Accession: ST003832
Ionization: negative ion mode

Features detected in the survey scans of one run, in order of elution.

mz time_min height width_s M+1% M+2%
166.055 0.14 4.7e5 12 - -
135.945 0.32 2.7e5 162 - -
235.954 1.17 3.5e4 23 - -
747.523 1.43 2.9e5 9 - -
834.534 1.43 2.0e5 11 62 -
810.536 1.43 2.0e5 11 46 -
836.553 1.43 2.0e5 11 47 -
838.569 1.43 1.6e5 9 40 27
812.551 1.43 1.4e5 15 48 -
865.511 1.43 1.4e5 9 50 -
819.524 1.43 1.2e5 9 51 -
867.525 1.43 9.8e4 9 46 -
821.538 1.43 7.5e4 8 42 27
773.541 1.43 6.9e4 9 - -
833.524 1.43 4.2e4 12 - -
907.539 1.43 4.1e4 6 68 -
869.540 1.43 4.1e4 9 - -
843.526 1.43 3.6e4 6 - -
465.306 1.43 3.5e4 5 - -
393.770 1.45 4.7e4 9 50 -
883.542 1.45 4.0e5 14 60 -
748.534 1.45 2.6e5 20 43 -
484.306 1.45 2.5e5 14 28 -
786.536 1.45 2.3e5 14 51 -
760.521 1.45 2.1e5 15 41 16
861.558 1.45 1.8e5 14 44 -
863.573 1.45 1.1e5 17 46 -
775.557 1.45 9.7e4 12 - -
857.527 1.45 9.3e4 12 49 -
534.303 1.45 8.9e4 11 26 -
774.549 1.45 8.6e4 21 - -
98.398 1.45 8.3e4 11 - -
911.572 1.45 8.3e4 11 55 -
945.364 1.45 8.2e4 11 55 -
913.587 1.45 7.7e4 11 - -
859.542 1.45 5.4e4 11 50 -
909.556 1.45 4.3e4 12 - -
98.510 1.45 4.2e4 11 - -
463.266 1.45 3.7e4 9 52 -
750.552 1.48 4.2e5 52 48 -
722.518 1.48 3.1e5 36 41 16
626.275 1.48 1.8e5 12 23 7
434.310 1.48 1.1e5 11 30 -
738.514 1.48 9.3e4 30 43 -
776.565 1.48 9.0e4 17 39 -
716.529 1.48 8.8e4 56 42 -
746.516 1.48 6.3e4 14 - -
740.528 1.48 5.9e4 44 - -
536.505 1.48 5.4e4 12 45 -
328.287 1.48 4.8e4 12 33 -
94.068 1.48 3.8e4 6 - -
473.284 1.48 3.6e4 16 45 -
72.703 1.48 3.5e4 11 - -
282.281 1.50 7.1e4 14 17 -
697.297 1.50 5.4e4 10 46 -
456.275 1.50 4.5e4 12 - -
764.531 1.51 3.5e5 26 49 -
742.544 1.51 2.2e5 53 47 -
894.593 1.51 1.5e5 26 52 -
312.291 1.51 1.4e5 12 24 -
896.609 1.51 1.2e5 33 55 -
826.566 1.51 6.0e4 38 - -
830.595 1.51 5.9e4 33 39 -
852.585 1.51 5.5e4 18 54 -
284.260 1.51 5.4e4 12 20 -
918.593 1.51 5.2e4 20 45 -
832.612 1.51 4.4e4 56 - -
325.185 1.52 2.3e5 15 17 -
339.201 1.52 1.1e5 17 19 -
842.564 1.53 4.4e5 35 53 -
844.579 1.53 2.8e5 38 - -
892.578 1.53 1.7e5 33 - -
866.563 1.53 1.5e5 32 52 -
856.616 1.53 1.4e5 48 51 23
806.598 1.53 1.3e5 47 45 16
854.600 1.53 1.3e5 45 57 -
890.561 1.53 1.0e5 24 - -
698.563 1.53 8.7e4 32 - -
752.563 1.53 7.7e4 59 - -
699.501 1.53 7.6e4 26 - -
91.178 1.53 7.1e4 35 - -
916.575 1.53 6.8e4 24 63 -
829.585 1.53 6.8e4 38 - -
834.592 1.53 6.4e4 35 - -
673.487 1.53 5.3e4 35 49 -
914.559 1.53 5.3e4 14 67 -
714.513 1.53 5.2e4 35 - -
841.551 1.53 4.5e4 12 - -
388.156 1.55 7.6e4 18 35 -
269.249 1.55 4.5e4 18 - -
336.328 1.56 3.3e5 21 23 4
281.249 1.56 2.4e5 24 21 10
369.981 1.56 2.1e5 10 8 -
311.169 1.56 1.8e5 15 18 -
778.569 1.56 1.2e5 47 41 -
298.944 1.56 1.1e5 9 - -
265.148 1.56 9.9e4 16 17 -
239.060 1.56 9.7e4 25 - -
790.532 1.56 7.5e4 32 59 -
816.546 1.56 6.7e4 18 49 -
804.583 1.56 6.6e4 47 65 -
297.154 1.56 6.4e4 9 - -
223.029 1.56 6.2e4 25 - -
313.079 1.56 4.5e4 19 - -
279.234 1.56 4.2e4 6 - -
447.135 1.57 1.7e5 15 20 -
671.469 1.57 4.0e4 28 61 -
828.581 1.58 1.5e5 39 - -
845.583 1.58 1.4e5 35 - -
806.562 1.58 8.9e4 45 48 -
893.582 1.58 8.7e4 33 - -
832.577 1.58 6.8e4 42 - -
823.589 1.58 4.9e4 47 - -
699.567 1.58 4.7e4 26 - -
390.241 1.58 3.8e4 21 - -
253.218 1.60 5.1e4 27 - -
256.237 1.61 3.7e5 22 - -
763.568 1.61 3.5e5 45 43 13
840.548 1.61 7.1e4 30 - -
891.565 1.61 5.2e4 18 - -
437.241 1.61 4.8e4 20 - -
248.081 1.61 4.2e4 15 27 -
700.506 1.61 3.9e4 48 - -
827.568 1.61 3.6e4 30 - -
297.147 1.63 6.6e4 11 10 -
616.475 1.63 4.7e4 41 38 -
833.580 1.63 4.0e4 17 - -
528.274 1.65 1.0e5 18 27 -
294.180 1.65 5.9e4 48 - -
166.055 1.66 3.5e5 11 - -
269.140 1.66 2.5e5 15 16 -
860.617 1.68 9.0e4 53 - -
761.554 1.68 5.4e4 27 53 -
584.359 1.71 1.1e5 35 - -
253.145 1.71 3.5e4 38 - -
582.343 1.76 3.7e4 32 - -
165.041 1.78 1.6e5 71 - -
585.362 1.78 4.1e4 23 - -
221.155 1.78 3.6e4 20 - -
482.255 1.81 3.5e4 45 - -
556.328 1.83 5.0e4 33 - -
861.620 1.83 4.5e4 53 - -
744.559 1.93 1.8e5 73 44 11
834.628 1.93 3.9e4 50 - -
205.160 1.98 1.1e5 74 14 -
185.155 2.03 8.1e4 62 - -
498.290 2.05 8.4e4 23 - -
171.139 2.06 3.7e5 55 13 -
289.102 2.09 3.4e5 36 16 -
243.180 2.09 1.1e5 21 - -
177.093 2.09 5.1e4 29 - -
114.936 2.09 3.6e4 62 - -
464.110 2.10 1.3e5 17 - -
433.081 2.10 8.7e4 19 20 -
448.308 2.11 6.2e4 20 32 -
480.105 2.19 2.9e5 18 - -
228.161 2.19 9.0e4 17 - -
437.112 2.19 7.4e4 27 - -
226.182 2.19 4.5e4 36 - -
790.531 2.19 3.7e4 18 - -
166.055 2.21 4.1e5 33 - -
201.114 2.21 4.0e4 55 - -
452.110 2.24 9.1e4 45 - -
202.036 2.26 4.0e4 27 - -
80.965 2.29 1.4e5 336 - -
183.103 2.29 4.5e4 58 - -
453.107 2.31 4.0e5 43 - -
420.084 2.31 2.5e5 13 - -
404.089 2.31 2.4e5 15 - -
163.077 2.34 6.6e4 30 - -
129.056 2.36 3.4e5 9 7 -
185.028 2.36 7.3e4 39 - -
454.111 2.36 6.7e4 35 - -
116.080 2.39 5.8e4 39 - -
183.030 2.39 5.5e4 56 - -
182.046 2.39 3.8e4 45 - -
130.088 2.39 3.5e4 73 - -
258.921 2.46 6.8e4 47 - -
241.145 2.46 4.1e4 17 - -
172.958 2.47 8.0e4 74 - -
198.955 2.47 7.8e4 74 - -
508.117 2.47 6.1e4 35 - -
173.057 2.47 3.8e4 29 - -
127.077 2.47 3.6e4 83 - -
155.072 2.47 3.5e4 53 - -
483.088 2.48 1.8e5 40 - -
588.095 2.48 8.4e4 36 - -
317.052 2.48 6.0e4 25 - -
166.055 2.49 4.7e5 20 - -
153.031 2.49 3.7e4 39 - -
926.193 2.49 3.6e4 24 - -
911.198 2.52 9.0e4 35 - -
137.025 2.52 7.1e4 42 - -
927.192 2.52 6.3e4 35 - -
232.024 2.52 4.9e4 33 - -
483.392 2.52 4.8e4 28 - -
149.001 2.52 4.3e4 29 - -
347.080 2.52 4.3e4 44 - -
910.201 2.52 3.9e4 32 - -
991.235 2.52 3.5e4 33 - -
